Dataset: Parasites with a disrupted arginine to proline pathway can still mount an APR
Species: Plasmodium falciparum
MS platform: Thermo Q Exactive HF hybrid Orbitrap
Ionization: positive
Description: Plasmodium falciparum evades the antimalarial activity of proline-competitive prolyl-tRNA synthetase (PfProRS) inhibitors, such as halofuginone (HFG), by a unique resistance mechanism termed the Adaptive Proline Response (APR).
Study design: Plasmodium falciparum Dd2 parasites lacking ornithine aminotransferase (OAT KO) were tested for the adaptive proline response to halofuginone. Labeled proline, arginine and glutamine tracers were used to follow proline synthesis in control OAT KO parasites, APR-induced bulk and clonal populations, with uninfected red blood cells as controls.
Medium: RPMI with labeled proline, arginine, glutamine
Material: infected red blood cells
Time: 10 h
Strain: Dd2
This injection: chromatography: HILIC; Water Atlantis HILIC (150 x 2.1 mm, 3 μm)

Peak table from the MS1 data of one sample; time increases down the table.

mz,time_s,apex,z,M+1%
118.086,626,2.0e6,-,-
144.982,626,5.1e5,-,-
84.960,627,7.7e5,-,-
100.075,627,3.0e6,-,-
118.086,628,1.9e6,-,-
158.027,628,1.5e6,-,-
199.127,628,6.0e5,-,-
74.096,628,2.4e6,-,-
130.159,628,7.9e5,-,-
141.000,629,6.9e5,-,-
84.960,629,7.5e5,-,-
118.065,629,6.1e5,-,-
167.013,630,9.5e5,-,-
130.159,630,7.8e5,-,-
100.076,630,3.0e6,-,-
125.986,630,2.0e6,-,-
279.093,630,1.4e6,-,-
197.173,630,4.7e5,-,-
195.088,630,4.2e5,-,-
172.133,630,8.7e5,-,-
158.027,630,2.1e6,-,-
141.000,630,7.7e5,-,-
124.087,630,7.3e5,-,-
118.065,630,6.1e5,-,-
154.134,631,2.2e6,-,-
417.221,632,8.2e5,1,22
102.128,632,8.1e5,-,-
113.107,632,7.7e5,-,-
104.107,632,4.6e5,-,-
118.086,632,2.2e6,-,-
247.166,632,8.4e5,-,-
84.960,632,7.0e5,-,-
144.102,632,5.6e5,-,-
113.107,633,8.0e5,1,7
124.087,633,7.0e5,-,-
118.065,633,5.7e5,-,-
100.076,633,3.1e6,-,-
187.225,633,1.6e6,-,-
113.107,633,8.3e5,1,7
100.076,634,2.9e6,-,-
187.225,634,1.5e6,-,-
125.986,634,1.9e6,-,-
130.159,634,7.5e5,-,-
258.110,634,3.4e6,-,-
100.076,634,3.0e6,1,6
74.096,634,2.1e6,-,-
104.107,634,9.0e5,-,-
84.960,634,7.3e5,-,-
229.154,635,1.8e6,-,-
216.085,635,1.3e6,-,-
141.000,635,7.4e5,-,-
74.096,636,2.1e6,-,-
158.027,636,2.1e6,-,-
144.982,636,4.6e5,-,-
100.076,636,3.0e6,-,-
118.065,636,5.9e5,-,-
194.115,636,4.8e5,-,-
104.107,636,2.6e6,-,-
130.159,636,7.8e5,-,-
141.000,637,6.2e5,1,10
100.075,637,3.0e6,-,-
172.133,637,7.6e5,-,-
102.128,637,7.5e5,-,-
158.027,638,1.8e6,-,-
296.065,638,2.8e6,1,9
84.960,638,7.0e5,-,-
118.065,638,5.9e5,-,-
141.000,639,6.7e5,-,-
141.958,639,6.3e5,-,-
130.159,639,7.4e5,-,-
158.027,639,2.1e6,-,-
141.000,639,7.3e5,-,-
100.076,640,3.0e6,-,-
231.116,640,8.0e5,-,-
84.960,640,7.2e5,-,-
125.986,640,1.8e6,-,-
141.958,640,9.0e5,1,3
182.985,640,7.1e5,1,6
124.087,640,6.1e5,-,-
187.225,641,1.4e6,-,-
172.133,641,8.2e5,-,-
130.159,641,8.1e5,-,-
141.000,641,7.1e5,-,-
102.128,641,7.5e5,-,-
118.065,641,6.0e5,-,-
144.982,641,4.6e5,-,-
196.170,642,3.4e6,1,13
167.013,642,8.4e5,-,-
124.087,642,6.6e5,-,-
141.000,642,6.8e5,-,-
100.076,642,3.1e6,-,-
125.986,643,1.8e6,-,-
130.159,643,7.6e5,-,-
158.027,643,2.0e6,-,-
74.096,644,1.8e6,-,-
158.027,644,2.1e6,-,-
216.085,644,1.3e6,-,-
74.096,644,2.0e6,-,-
187.225,645,1.5e6,-,-
279.093,645,1.3e6,-,-
